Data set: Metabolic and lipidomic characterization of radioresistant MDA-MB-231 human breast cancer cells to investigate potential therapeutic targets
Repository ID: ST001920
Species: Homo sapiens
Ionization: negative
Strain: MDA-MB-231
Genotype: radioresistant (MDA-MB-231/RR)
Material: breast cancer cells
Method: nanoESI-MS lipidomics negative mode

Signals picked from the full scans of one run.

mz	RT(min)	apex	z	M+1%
1076.7	1.96	3.1e3	-	-
1070.1	1.96	3.1e3	-	-
1012.4	1.96	2.9e3	-	-
592.7	1.96	3.7e3	-	-
599.3	1.96	3.4e3	-	-
774.6	1.96	3.1e3	-	-
643.2	1.96	3.0e3	-	-
655.2	1.96	3.0e3	-	-
792.4	1.96	3.4e3	1	74
644.2	1.96	2.9e3	-	-
1014.9	1.96	2.9e3	-	-
1078.3	1.97	3.1e3	-	-
568.3	1.97	5.7e3	1	44
539.4	1.97	4.1e3	-	-
509.3	1.97	4.0e3	-	-
861.8	1.97	3.8e3	-	-
1052.4	1.97	3.0e3	-	-
718.6	1.97	5.9e3	-	-
648.3	1.98	3.5e3	-	-
606.5	1.98	5.6e3	-	-
